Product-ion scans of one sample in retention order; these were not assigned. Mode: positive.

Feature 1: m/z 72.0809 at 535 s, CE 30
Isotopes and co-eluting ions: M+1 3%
strong (>30%): 72.0809
weak (<5%): 55.0546

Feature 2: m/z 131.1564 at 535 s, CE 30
strong (>30%): 60.0559 72.0809
medium (5-30%): 114.1027
weak (<5%): 97.0761

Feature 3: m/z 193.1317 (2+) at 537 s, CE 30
strong (>30%): 193.1317
medium (5-30%): 58.0655 59.0733 70.0653 112.0871 149.5975 229.1545
weak (<5%): 60.0811 112.5792 124.0759 135.5817 170.1289 171.1366 172.1216 175.1193 228.1708 229.1298 270.1564

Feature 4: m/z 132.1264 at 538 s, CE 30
strong (>30%): 60.0559 72.0809 73.0842 115.1065
medium (5-30%): 61.0530 61.0594
weak (<5%): 61.0110 98.0799

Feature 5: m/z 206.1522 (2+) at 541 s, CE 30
strong (>30%): 206.1521
medium (5-30%): 84.0809 130.0500 131.0536
weak (<5%): 51.5359 51.5389 58.0655 60.0811 86.0964 102.0549 128.1072 143.1546 146.9819 178.0901 183.1494 184.1571 188.0017 241.1547

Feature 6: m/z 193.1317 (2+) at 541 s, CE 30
strong (>30%): 193.1316
medium (5-30%): 59.0733 60.0810 70.0653 112.0870 149.5974 229.1542
weak (<5%): 58.0654 112.5790 124.0759 135.5819 142.0867 170.1285 171.1366 175.1194 228.1708 229.1295 270.1563

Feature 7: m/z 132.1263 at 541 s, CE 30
strong (>30%): 60.0559 72.0809 73.0842 115.1064
medium (5-30%): 61.0109 61.0530 61.0593 98.0796
weak (<5%): 86.0964

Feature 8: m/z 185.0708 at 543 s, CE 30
strong (>30%): 87.0998 125.0000
medium (5-30%): 60.0811 61.0844 126.0033
weak (<5%): 86.0965 105.1103

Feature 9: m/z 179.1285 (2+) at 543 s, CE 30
strong (>30%): 84.0809 147.6125 179.1287 228.1709 229.1545
medium (5-30%): 60.0811 67.0544 70.0652 85.0649 92.0783 115.0409 142.0864 152.0708 169.0969 170.1230 183.1493 340.2235
weak (<5%): 148.1143

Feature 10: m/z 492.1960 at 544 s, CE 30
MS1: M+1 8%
strong (>30%): 184.0736
medium (5-30%): 86.0966
weak (<5%): 125.0002

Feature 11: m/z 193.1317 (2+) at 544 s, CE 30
strong (>30%): 193.1317
medium (5-30%): 59.0733 70.0653 112.0870 149.5976 229.1546
weak (<5%): 58.0655 60.0811 71.0492 112.5793 124.0760 135.5817 142.0865 170.1286 175.1193 228.1707 229.1300 270.1574

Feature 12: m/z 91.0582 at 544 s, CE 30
strong (>30%): 91.0583
medium (5-30%): 73.0476
weak (<5%): 65.0492 81.9951

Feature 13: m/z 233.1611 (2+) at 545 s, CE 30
strong (>30%): 70.0653 114.1026 173.1399 174.1127 197.1398 233.1611
medium (5-30%): 60.0559 72.0810 84.0811 112.0868 114.0915 116.0705 131.1293 351.2401 369.2494
weak (<5%): 144.1017 216.0857 216.1348

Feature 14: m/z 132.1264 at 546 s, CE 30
strong (>30%): 60.0559 72.0809 73.0842 115.1065
medium (5-30%): 61.0530 61.0591 98.0793

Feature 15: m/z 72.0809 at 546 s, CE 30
strong (>30%): 72.0809
weak (<5%): 55.0546

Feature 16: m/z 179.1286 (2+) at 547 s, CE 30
strong (>30%): 84.0809 147.6125 179.1286 228.1709 229.1544
medium (5-30%): 60.0811 67.0544 70.0653 85.0649 92.0783 124.0760 142.0864 152.0707 169.0972 183.1495 340.2234
weak (<5%): 148.1143 281.1501

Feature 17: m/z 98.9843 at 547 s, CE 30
strong (>30%): 98.9843

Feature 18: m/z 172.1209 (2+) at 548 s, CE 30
strong (>30%): 84.0809 126.0551 140.6047 169.1337 172.1212 214.1551 215.1388
medium (5-30%): 67.0545 70.0653 72.0810 85.0650 98.0602 115.0868 116.0709 126.1025 141.1062 197.1285 326.2079

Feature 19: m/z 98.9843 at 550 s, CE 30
strong (>30%): 98.9843
weak (<5%): 99.0554

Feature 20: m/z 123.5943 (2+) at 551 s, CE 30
strong (>30%): 78.0627 117.1024 183.1494 229.1549
medium (5-30%): 58.0655 59.0733 60.0811 67.0544 78.5645 92.0784 95.0493 97.0524 123.5943 143.1180 155.1181 184.1531 230.1584
weak (<5%): 100.5917

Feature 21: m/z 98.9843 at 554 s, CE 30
strong (>30%): 98.9843
weak (<5%): 99.0553

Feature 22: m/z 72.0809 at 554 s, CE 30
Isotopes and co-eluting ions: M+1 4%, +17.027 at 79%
strong (>30%): 72.0808
weak (<5%): 55.0546

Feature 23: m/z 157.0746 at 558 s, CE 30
strong (>30%): 111.0751
medium (5-30%): 96.0637 110.0714

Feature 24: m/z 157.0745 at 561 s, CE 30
strong (>30%): 111.0751
medium (5-30%): 96.0638 110.0714

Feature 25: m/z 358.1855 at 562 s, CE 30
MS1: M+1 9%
strong (>30%): 184.0735
medium (5-30%): 175.1191
weak (<5%): 86.0965 358.1851

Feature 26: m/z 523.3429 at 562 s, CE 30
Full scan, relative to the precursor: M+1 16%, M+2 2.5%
strong (>30%): 175.1191
weak (<5%): 349.2306

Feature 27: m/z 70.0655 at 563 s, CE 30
strong (>30%): 70.0653
weak (<5%): 68.0496

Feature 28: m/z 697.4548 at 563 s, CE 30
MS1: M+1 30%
strong (>30%): 175.1191
medium (5-30%): 349.2309

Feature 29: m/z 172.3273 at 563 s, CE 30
strong (>30%): 52.8665 58.8073 65.7102 73.6252 124.1131

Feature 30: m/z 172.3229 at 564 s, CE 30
strong (>30%): 53.2932 62.7236 63.6097 64.3177 76.8665 85.6595 88.0086 118.7685

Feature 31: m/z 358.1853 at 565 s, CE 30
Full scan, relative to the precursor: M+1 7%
strong (>30%): 184.0735
medium (5-30%): 175.1191
weak (<5%): 86.0965

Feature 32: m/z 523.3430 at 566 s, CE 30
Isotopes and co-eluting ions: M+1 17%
strong (>30%): 175.1191
weak (<5%): 349.2310

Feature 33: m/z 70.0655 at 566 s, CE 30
strong (>30%): 70.0653
weak (<5%): 68.0496

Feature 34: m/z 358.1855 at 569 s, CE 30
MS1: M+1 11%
strong (>30%): 184.0735
medium (5-30%): 175.1192
weak (<5%): 86.0965

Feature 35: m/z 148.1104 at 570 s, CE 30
strong (>30%): 84.0810 85.0842 131.0899
weak (<5%): 130.0860

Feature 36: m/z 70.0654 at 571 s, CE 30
strong (>30%): 70.0653
weak (<5%): 68.0496

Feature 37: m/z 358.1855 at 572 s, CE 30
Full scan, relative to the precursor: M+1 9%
strong (>30%): 184.0735
medium (5-30%): 175.1191
weak (<5%): 86.0965 358.1844

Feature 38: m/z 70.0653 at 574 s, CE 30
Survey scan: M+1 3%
strong (>30%): 70.0653
weak (<5%): 68.0496

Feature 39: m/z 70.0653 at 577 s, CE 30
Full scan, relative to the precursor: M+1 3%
strong (>30%): 70.0653
weak (<5%): 68.0497

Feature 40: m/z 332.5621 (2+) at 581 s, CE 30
strong (>30%): 123.0554 136.0619
medium (5-30%): 97.0285 232.0833 348.0709 428.0367
weak (<5%): 106.0289 124.0593 137.0663

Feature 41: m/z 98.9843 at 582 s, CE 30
strong (>30%): 98.9843
weak (<5%): 99.0440 99.0554

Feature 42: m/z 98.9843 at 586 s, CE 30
strong (>30%): 98.9843
weak (<5%): 99.0443 99.0552

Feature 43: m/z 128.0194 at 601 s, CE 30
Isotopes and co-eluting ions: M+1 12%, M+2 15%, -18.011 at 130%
strong (>30%): 82.0653 110.0604 118.0348

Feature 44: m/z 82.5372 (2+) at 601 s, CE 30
strong (>30%): 71.0292
medium (5-30%): 62.0242 71.5297 80.0345 100.0242 118.0348
weak (<5%): 56.0497 80.5354

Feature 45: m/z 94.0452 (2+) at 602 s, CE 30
strong (>30%): 71.0293
medium (5-30%): 62.0242 71.5299 80.0345
weak (<5%): 59.5216 100.0244

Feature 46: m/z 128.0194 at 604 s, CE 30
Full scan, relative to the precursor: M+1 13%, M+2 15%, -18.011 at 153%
strong (>30%): 82.0652 86.0599 95.4128 106.5154

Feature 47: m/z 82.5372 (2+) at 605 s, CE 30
strong (>30%): 71.0293 80.0346
medium (5-30%): 55.0545 56.0499 71.5298 100.0242
weak (<5%): 60.6330 61.2680 62.0240 101.3577 104.5982 142.8109 147.2490

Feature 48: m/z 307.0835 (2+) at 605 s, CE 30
strong (>30%): 84.0445 130.0499 231.0436
medium (5-30%): 76.0394 131.0445 140.0166 162.0220 177.0330 179.0486 209.0050 211.0209 235.0207 243.0436 257.0771 275.5673 298.5703 307.0834 355.0742

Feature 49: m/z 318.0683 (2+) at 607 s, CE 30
strong (>30%): 76.0394 84.0446 130.0500 190.0977 238.1193 286.5522 318.0684
medium (5-30%): 181.0613 253.5469 257.0779 280.5517 282.1088 309.5554 328.0447 346.0560 348.0705 380.0430 506.0857

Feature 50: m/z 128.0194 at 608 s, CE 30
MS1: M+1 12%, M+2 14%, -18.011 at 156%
strong (>30%): 82.0653 100.0759
medium (5-30%): 61.9487 110.0595

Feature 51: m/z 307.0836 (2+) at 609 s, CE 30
strong (>30%): 84.0445 130.0500 231.0438
medium (5-30%): 76.0394 140.0168 142.0497 162.0218 177.0332 179.0487 209.0041 211.0208 235.0208 243.0440 257.0778 275.5673 298.5710 355.0742
weak (<5%): 409.0840

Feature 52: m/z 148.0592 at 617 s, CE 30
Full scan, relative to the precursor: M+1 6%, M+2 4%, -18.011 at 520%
strong (>30%): 55.0545 63.0067 73.0842 74.0880 84.0442 88.0518 89.0219 148.0597

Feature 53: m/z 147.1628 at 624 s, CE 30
strong (>30%): 72.0809 73.0842 113.1155
medium (5-30%): 130.1426
weak (<5%): 112.0611

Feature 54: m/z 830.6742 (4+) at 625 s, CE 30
strong (>30%): 830.6703
medium (5-30%): 826.4199
weak (<5%): 713.8666 765.8835 766.3807 768.9057 773.1637 773.4105 802.1589 825.9138 826.6663 883.4288 894.9658 895.4657 946.9746 947.4839 1170.5222 1171.5238

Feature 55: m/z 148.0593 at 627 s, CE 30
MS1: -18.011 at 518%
strong (>30%): 55.0545 63.0067 73.0842 74.0874 82.0652 84.0443 89.0228 98.0597 103.0379 148.0592
medium (5-30%): 93.0192 126.1213

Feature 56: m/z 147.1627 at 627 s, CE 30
strong (>30%): 72.0809 73.0842 113.1158
medium (5-30%): 130.1421
weak (<5%): 58.0654 75.0919 76.0947

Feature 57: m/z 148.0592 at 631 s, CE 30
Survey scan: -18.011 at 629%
strong (>30%): 55.0546 63.0066 73.0843 82.0652 84.0446 103.0379 148.0593
medium (5-30%): 81.0792

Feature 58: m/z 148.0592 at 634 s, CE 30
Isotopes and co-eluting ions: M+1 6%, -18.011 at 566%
strong (>30%): 51.9873 55.0547 63.0067 66.0509 72.0810 73.0843 82.0651 103.0380 148.0593

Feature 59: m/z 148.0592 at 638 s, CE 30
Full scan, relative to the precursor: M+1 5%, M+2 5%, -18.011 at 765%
strong (>30%): 55.0544 63.0066 73.0842 82.0648 84.0444 89.0227 103.0376 130.0501 148.0594

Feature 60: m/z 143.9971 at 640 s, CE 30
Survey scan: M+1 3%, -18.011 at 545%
strong (>30%): 98.0602
medium (5-30%): 84.0450 98.0958

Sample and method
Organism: Arabidopsis thaliana
Mass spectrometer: Thermo Q Exactive HF hybrid Orbitrap
Method: HILIC amide, positive mode
Material: plant tissue
Study: Arabidopsis Nit1 knockout metabolomics
